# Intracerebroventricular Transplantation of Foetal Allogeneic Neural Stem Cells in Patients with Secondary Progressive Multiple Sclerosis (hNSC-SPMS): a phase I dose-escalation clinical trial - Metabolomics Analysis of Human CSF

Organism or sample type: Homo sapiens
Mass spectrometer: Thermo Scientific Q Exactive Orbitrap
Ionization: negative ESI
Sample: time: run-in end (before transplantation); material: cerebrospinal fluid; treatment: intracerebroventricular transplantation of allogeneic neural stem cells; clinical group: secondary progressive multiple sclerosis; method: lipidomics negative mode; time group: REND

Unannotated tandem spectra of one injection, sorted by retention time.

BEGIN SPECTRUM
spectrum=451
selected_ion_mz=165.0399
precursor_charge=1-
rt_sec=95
74.989/0.05
93.000/0.08
149.008/1.00
165.040/0.15
END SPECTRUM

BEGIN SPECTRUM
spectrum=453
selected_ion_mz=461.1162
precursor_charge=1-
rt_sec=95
89.041/0.77
166.812/0.04
262.272/0.04
264.985/0.06
267.147/0.04
281.016/0.28
282.995/0.05
339.003/0.14
355.035/0.05
371.019/0.06
371.066/1.00
445.087/0.10
END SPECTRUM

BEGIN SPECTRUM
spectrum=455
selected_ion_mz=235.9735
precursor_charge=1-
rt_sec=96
59.012/1.00
191.983/0.05
END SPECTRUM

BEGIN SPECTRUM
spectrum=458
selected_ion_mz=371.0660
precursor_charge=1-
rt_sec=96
85.917/0.06
89.041/0.28
93.857/0.06
114.118/0.07
149.008/0.34
180.917/0.07
223.028/1.00
END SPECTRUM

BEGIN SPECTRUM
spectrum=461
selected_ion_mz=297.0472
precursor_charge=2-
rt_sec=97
67.697/0.18
68.800/0.18
75.725/0.17
97.379/0.19
100.345/0.18
124.343/0.18
149.008/0.62
190.128/0.24
194.065/0.18
198.480/0.19
223.342/0.21
264.986/0.44
297.046/1.00
299.028/0.45
END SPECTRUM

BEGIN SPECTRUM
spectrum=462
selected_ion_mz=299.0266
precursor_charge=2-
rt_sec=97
59.012/1.00
149.008/0.19
167.019/0.05
239.059/0.13
282.995/0.33
299.026/0.07
301.005/0.06
END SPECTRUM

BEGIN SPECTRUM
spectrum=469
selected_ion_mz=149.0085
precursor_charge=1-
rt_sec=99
65.013/0.04
65.997/0.06
66.037/0.03
69.090/0.03
74.065/0.03
74.990/0.06
91.029/0.03
93.000/0.07
149.009/1.00
END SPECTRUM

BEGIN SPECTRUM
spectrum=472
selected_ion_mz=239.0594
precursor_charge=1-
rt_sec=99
91.021/0.10
149.008/0.41
167.019/0.08
223.028/1.00
239.059/0.12
END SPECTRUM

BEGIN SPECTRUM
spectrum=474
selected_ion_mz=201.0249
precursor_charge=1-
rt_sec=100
59.012/1.00
157.035/0.05
159.014/0.05
201.025/0.12
END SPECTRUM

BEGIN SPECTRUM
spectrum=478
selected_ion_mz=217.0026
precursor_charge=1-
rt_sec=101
59.012/1.00
174.992/0.40
217.003/0.18
END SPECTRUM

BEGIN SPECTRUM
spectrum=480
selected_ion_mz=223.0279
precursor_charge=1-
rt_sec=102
74.989/0.04
93.000/0.03
149.009/0.04
206.996/0.03
223.028/1.00
END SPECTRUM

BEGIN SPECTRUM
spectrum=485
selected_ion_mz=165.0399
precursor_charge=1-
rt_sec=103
74.989/0.05
93.000/0.07
149.008/1.00
165.040/0.19
END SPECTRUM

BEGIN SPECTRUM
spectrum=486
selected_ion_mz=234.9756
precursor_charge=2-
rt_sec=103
59.012/1.00
207.952/0.06
END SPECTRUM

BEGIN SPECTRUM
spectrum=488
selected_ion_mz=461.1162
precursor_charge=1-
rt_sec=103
56.969/0.04
89.041/0.94
116.931/0.05
223.050/0.05
242.282/0.05
264.986/0.06
281.016/0.28
282.993/0.06
339.005/0.14
355.035/0.11
371.066/1.00
445.086/0.12
END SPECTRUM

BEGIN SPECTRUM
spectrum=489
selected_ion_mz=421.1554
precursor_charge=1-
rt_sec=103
52.231/0.97
54.072/0.89
60.110/0.94
61.154/0.95
74.222/1.00
END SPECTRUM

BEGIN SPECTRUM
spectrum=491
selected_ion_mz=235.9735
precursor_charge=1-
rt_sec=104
59.012/1.00
191.983/0.07
END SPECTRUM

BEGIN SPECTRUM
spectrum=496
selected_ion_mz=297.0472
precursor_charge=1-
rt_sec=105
74.990/0.03
93.000/0.04
149.008/0.69
223.029/0.04
264.985/0.44
281.016/0.24
282.994/0.08
297.047/1.00
END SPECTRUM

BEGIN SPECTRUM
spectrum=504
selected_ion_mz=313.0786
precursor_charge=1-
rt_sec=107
74.989/0.10
91.021/1.00
93.000/0.13
END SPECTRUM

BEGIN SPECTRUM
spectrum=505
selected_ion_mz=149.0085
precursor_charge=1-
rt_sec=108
65.013/0.05
91.028/0.04
93.000/0.06
149.009/1.00
END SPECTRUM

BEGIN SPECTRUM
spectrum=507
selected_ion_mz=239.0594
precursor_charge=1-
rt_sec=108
74.989/0.05
91.021/0.08
149.009/1.00
167.019/0.23
223.028/0.91
239.059/0.42
END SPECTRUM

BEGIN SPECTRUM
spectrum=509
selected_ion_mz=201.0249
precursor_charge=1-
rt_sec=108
59.012/1.00
157.035/0.05
159.014/0.05
201.025/0.13
END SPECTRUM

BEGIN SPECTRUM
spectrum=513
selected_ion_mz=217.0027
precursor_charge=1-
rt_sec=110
59.012/1.00
174.992/0.45
217.003/0.14
END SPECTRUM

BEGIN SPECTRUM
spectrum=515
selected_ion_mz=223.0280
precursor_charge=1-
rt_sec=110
74.989/0.03
93.000/0.03
149.008/0.04
206.997/0.02
223.028/1.00
END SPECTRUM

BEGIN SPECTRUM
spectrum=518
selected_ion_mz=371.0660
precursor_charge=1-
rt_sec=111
57.917/0.06
61.003/0.06
89.041/0.34
125.164/0.06
149.009/0.36
223.028/1.00
END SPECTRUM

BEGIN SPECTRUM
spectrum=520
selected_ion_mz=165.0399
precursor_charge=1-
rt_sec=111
74.989/0.05
91.021/0.04
93.000/0.08
149.008/1.00
165.040/0.14
END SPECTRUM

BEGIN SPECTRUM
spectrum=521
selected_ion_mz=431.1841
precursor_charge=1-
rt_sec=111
59.312/0.90
59.555/0.73
86.454/0.80
167.569/0.83
179.518/0.89
306.899/1.00
310.171/0.93
END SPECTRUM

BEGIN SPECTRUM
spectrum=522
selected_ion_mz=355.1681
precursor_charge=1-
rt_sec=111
52.943/0.08
78.958/0.11
107.992/0.07
149.000/0.39
205.159/0.10
296.017/0.08
355.167/1.00
END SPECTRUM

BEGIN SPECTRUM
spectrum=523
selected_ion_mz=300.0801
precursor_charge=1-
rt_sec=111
54.037/0.08
59.012/1.00
60.016/0.17
93.092/0.08
97.931/0.07
149.010/0.15
240.060/0.17
283.996/0.31
END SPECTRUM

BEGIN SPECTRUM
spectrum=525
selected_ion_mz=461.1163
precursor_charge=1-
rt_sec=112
89.041/0.84
281.016/0.29
282.994/0.06
339.002/0.19
355.034/0.06
371.066/1.00
445.084/0.11
461.115/0.05
END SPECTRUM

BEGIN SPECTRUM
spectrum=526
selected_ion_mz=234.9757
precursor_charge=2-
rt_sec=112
59.012/1.00
END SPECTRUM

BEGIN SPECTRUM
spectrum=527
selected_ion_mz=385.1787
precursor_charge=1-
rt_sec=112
59.059/0.08
70.054/0.09
101.915/0.10
149.000/0.17
179.092/0.09
327.934/0.11
354.216/0.12
355.169/0.57
385.179/1.00
END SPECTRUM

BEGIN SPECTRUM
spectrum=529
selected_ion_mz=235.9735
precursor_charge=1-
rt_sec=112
59.012/1.00
191.984/0.09
208.951/0.05
END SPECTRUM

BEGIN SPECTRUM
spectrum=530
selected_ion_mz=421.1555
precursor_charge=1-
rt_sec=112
76.835/0.84
79.571/0.72
80.353/0.74
83.944/0.77
293.582/1.00
333.114/0.97
END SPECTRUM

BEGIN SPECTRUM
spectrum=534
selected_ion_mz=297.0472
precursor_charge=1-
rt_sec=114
74.989/0.03
149.009/0.69
223.028/0.03
264.985/0.38
281.016/0.23
282.996/0.07
297.047/1.00
END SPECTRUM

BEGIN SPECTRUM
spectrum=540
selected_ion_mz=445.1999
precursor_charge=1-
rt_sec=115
59.012/1.00
149.000/0.05
355.168/0.32
385.179/0.14
END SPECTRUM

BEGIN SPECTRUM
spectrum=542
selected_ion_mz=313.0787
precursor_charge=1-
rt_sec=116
74.989/0.14
91.021/1.00
93.000/0.13
223.028/0.15
END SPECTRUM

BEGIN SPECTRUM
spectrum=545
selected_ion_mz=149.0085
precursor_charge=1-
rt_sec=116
65.013/0.11
65.997/0.08
82.113/0.05
88.937/0.05
91.029/0.08
109.846/0.05
141.819/0.05
149.009/1.00
END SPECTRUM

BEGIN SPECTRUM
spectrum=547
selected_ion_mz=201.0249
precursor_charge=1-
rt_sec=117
59.012/1.00
157.035/0.05
159.014/0.05
201.025/0.12
END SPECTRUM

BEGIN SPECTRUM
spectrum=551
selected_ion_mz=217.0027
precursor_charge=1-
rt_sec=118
59.012/1.00
174.992/0.37
217.002/0.17
END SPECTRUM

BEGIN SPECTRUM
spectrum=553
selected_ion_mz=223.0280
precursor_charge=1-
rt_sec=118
74.989/0.04
93.000/0.04
149.008/0.04
206.997/0.03
223.028/1.00
END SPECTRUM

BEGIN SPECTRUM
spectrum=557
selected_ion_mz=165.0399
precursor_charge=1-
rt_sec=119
74.989/0.07
91.021/0.04
93.000/0.04
149.008/1.00
165.040/0.16
END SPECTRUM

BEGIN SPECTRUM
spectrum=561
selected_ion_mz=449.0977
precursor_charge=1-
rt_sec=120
208.976/0.15
268.942/0.19
282.995/0.44
299.026/1.00
301.007/0.06
342.962/0.14
358.994/0.14
373.047/0.05
377.001/0.05
389.078/0.07
END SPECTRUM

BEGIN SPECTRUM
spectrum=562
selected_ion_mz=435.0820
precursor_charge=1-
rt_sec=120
59.012/0.31
208.976/0.14
282.995/0.45
290.988/0.08
298.923/0.07
299.026/1.00
301.009/0.10
373.043/0.07
389.075/0.08
END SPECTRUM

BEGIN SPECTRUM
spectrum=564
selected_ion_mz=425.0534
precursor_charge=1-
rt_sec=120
50.638/0.73
55.405/0.68
90.924/0.80
97.955/0.72
113.723/0.80
355.545/1.00
END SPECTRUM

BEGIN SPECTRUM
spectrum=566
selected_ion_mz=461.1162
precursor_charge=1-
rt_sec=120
89.041/0.82
281.016/0.27
282.996/0.07
339.003/0.13
355.033/0.07
371.066/1.00
445.084/0.06
END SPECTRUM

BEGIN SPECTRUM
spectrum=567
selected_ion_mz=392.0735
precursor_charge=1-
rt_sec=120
208.975/0.10
209.976/0.16
210.973/0.18
211.974/0.14
216.827/0.05
283.997/0.20
284.994/0.30
285.993/0.53
300.028/0.32
301.025/0.42
302.025/1.00
304.004/0.11
376.043/0.06
379.812/0.06
END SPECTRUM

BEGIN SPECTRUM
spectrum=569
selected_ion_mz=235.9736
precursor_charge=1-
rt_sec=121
59.012/1.00
191.984/0.06
208.951/0.04
END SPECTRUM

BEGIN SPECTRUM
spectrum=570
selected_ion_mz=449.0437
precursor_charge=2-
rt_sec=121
106.438/0.04
135.798/0.05
172.697/0.04
208.976/0.19
211.238/0.04
268.943/0.10
271.957/0.04
282.995/0.37
299.027/1.00
317.036/0.05
342.963/0.07
358.994/0.06
389.075/0.12
449.045/0.08
END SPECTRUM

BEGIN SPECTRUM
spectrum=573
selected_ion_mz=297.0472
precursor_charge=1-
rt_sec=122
74.989/0.04
149.008/0.79
223.027/0.04
264.985/0.49
281.016/0.26
282.996/0.05
297.047/1.00
END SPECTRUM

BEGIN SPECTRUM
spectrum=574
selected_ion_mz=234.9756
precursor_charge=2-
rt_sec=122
59.012/1.00
207.952/0.07
END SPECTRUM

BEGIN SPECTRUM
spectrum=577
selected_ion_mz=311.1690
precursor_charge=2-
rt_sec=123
55.895/0.04
60.333/0.04
74.274/0.04
78.421/0.05
96.819/0.04
183.012/0.11
211.745/0.05
311.169/1.00
END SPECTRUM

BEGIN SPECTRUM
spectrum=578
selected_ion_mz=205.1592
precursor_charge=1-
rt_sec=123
55.141/0.03
65.210/0.03
68.676/0.03
107.269/0.03
107.425/0.03
110.475/0.03
120.566/0.03
205.159/1.00
END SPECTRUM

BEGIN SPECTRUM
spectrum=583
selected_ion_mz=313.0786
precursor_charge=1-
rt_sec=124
74.989/0.12
91.021/1.00
93.000/0.11
223.028/0.08
END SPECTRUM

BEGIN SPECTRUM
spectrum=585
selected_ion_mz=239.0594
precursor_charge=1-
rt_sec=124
91.021/0.10
149.008/0.08
223.028/1.00
END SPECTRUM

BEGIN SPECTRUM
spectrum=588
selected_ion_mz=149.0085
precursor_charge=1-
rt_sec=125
59.966/0.01
74.989/0.07
93.000/0.06
149.009/1.00
END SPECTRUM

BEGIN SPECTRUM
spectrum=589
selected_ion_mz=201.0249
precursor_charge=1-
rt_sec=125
59.012/1.00
157.035/0.05
159.014/0.06
201.025/0.12
END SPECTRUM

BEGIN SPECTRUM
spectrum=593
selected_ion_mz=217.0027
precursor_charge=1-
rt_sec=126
59.012/1.00
174.992/0.34
217.003/0.16
END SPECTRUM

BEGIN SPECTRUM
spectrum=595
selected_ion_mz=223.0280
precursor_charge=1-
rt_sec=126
74.989/0.04
93.000/0.03
149.008/0.04
206.997/0.02
223.028/1.00
END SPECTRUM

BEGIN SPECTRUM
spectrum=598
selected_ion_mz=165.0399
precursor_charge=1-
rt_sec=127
74.989/0.06
91.021/0.05
93.000/0.06
149.008/1.00
165.040/0.16
END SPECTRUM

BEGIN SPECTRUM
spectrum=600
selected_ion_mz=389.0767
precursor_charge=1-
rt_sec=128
208.976/0.31
266.964/0.09
282.995/0.65
299.027/1.00
301.005/0.09
373.044/0.05
END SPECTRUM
